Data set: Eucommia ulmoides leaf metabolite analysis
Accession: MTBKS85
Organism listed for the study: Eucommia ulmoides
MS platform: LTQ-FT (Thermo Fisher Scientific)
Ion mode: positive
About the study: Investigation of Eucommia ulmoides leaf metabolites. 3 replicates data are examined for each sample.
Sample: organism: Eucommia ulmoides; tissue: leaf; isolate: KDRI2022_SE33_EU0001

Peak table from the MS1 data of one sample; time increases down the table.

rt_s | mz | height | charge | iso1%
440 | 377.042 | 2.6e4 | - | -
440 | 368.188 | 2.1e4 | - | -
440 | 723.270 | 1.8e4 | 1 | 33
440 | 249.206 | 1.7e4 | - | -
440 | 399.126 | 1.6e4 | - | -
440 | 529.151 | 1.6e4 | - | -
440 | 351.157 | 1.4e4 | - | -
444 | 394.171 | 1.5e4 | - | -
446 | 365.106 | 3.0e4 | 1 | 16
446 | 611.288 | 1.4e4 | - | -
446 | 1118.724 | 1.4e4 | 1 | 65
448 | 235.181 | 6.2e4 | 1 | 19
448 | 380.032 | 3.5e4 | - | -
448 | 609.256 | 3.4e4 | - | -
448 | 376.029 | 2.8e4 | - | -
448 | 378.025 | 2.3e4 | - | -
448 | 625.276 | 1.5e4 | - | -
450 | 309.998 | 3.6e4 | - | -
450 | 235.177 | 3.2e4 | - | -
450 | 810.901 | 1.8e4 | 2 | 52
454 | 235.181 | 5.9e4 | - | -
454 | 581.139 | 3.3e4 | - | -
456 | 587.156 | 1.6e4 | - | -
459 | 308.021 | 1.7e4 | - | -
460 | 235.178 | 2.7e4 | - | -
460 | 365.106 | 2.0e4 | - | -
462 | 423.008 | 1.4e4 | - | -
463 | 565.174 | 2.9e4 | - | -
465 | 261.109 | 5.5e4 | - | -
465 | 621.053 | 1.4e4 | - | -
467 | 407.043 | 6.2e4 | 1 | 18
467 | 215.016 | 3.0e4 | - | -
467 | 256.043 | 2.0e4 | - | -
467 | 210.061 | 1.9e4 | - | -
467 | 615.026 | 1.4e4 | - | -
469 | 807.064 | 3.8e4 | 1 | 30
469 | 453.135 | 2.4e4 | - | -
469 | 404.035 | 1.7e4 | 2 | 44
469 | 615.011 | 1.6e4 | - | -
469 | 829.045 | 1.5e4 | - | -
469 | 438.981 | 1.4e4 | - | -
469 | 407.032 | 1.3e4 | - | -
471 | 380.032 | 3.7e4 | - | -
471 | 423.009 | 1.5e4 | - | -
475 | 261.106 | 2.8e4 | - | -
475 | 377.042 | 1.9e4 | - | -
475 | 262.112 | 1.4e4 | - | -
479 | 453.135 | 5.0e4 | 1 | 15
480 | 521.209 | 2.1e4 | - | -
482 | 283.090 | 1.6e4 | - | -
484 | 261.103 | 3.6e4 | 1 | 12
485 | 376.034 | 1.8e4 | - | -
485 | 557.030 | 1.5e4 | - | -
487 | 404.035 | 1.7e4 | - | -
489 | 215.016 | 2.8e4 | - | -
490 | 235.177 | 2.7e4 | - | -
492 | 407.043 | 6.2e4 | 1 | 13
492 | 308.001 | 4.4e4 | - | -
492 | 308.021 | 2.7e4 | - | -
492 | 368.192 | 2.4e4 | - | -
492 | 500.049 | 1.7e4 | - | -
492 | 423.008 | 1.7e4 | - | -
492 | 351.165 | 1.3e4 | - | -
494 | 404.035 | 1.8e4 | - | -
501 | 215.017 | 2.0e4 | - | -
503 | 261.109 | 1.6e4 | - | -
505 | 235.181 | 5.9e4 | - | -
507 | 429.025 | 2.3e4 | 1 | 19
507 | 423.008 | 2.1e4 | - | -
509 | 309.998 | 3.1e4 | - | -
509 | 368.192 | 3.1e4 | - | -
509 | 565.174 | 2.2e4 | - | -
511 | 380.032 | 3.4e4 | - | -
527 | 235.181 | 5.7e4 | - | -
527 | 423.008 | 1.5e4 | - | -
527 | 351.165 | 1.4e4 | - | -
527 | 379.039 | 1.4e4 | - | -
536 | 309.998 | 3.1e4 | - | -
545 | 380.032 | 2.6e4 | - | -
553 | 235.181 | 4.6e4 | - | -
555 | 380.032 | 2.7e4 | - | -
568 | 271.188 | 1.5e4 | 1 | 21
576 | 377.041 | 1.6e4 | - | -
581 | 624.235 | 5.9e4 | 1 | 27
581 | 629.191 | 5.6e4 | - | -
581 | 319.100 | 3.3e4 | 1 | 16
581 | 607.209 | 3.2e4 | - | -
583 | 314.145 | 2.0e4 | - | -
583 | 305.114 | 1.5e4 | - | -
585 | 615.036 | 7.8e4 | - | -
585 | 497.148 | 4.5e4 | - | -
585 | 210.061 | 3.7e4 | - | -
585 | 215.016 | 3.2e4 | - | -
585 | 407.032 | 2.4e4 | - | -
585 | 256.043 | 2.4e4 | - | -
585 | 404.035 | 2.2e4 | - | -
585 | 394.171 | 2.2e4 | - | -
585 | 591.154 | 1.9e4 | - | -
585 | 210.058 | 1.5e4 | - | -
585 | 215.013 | 1.4e4 | - | -
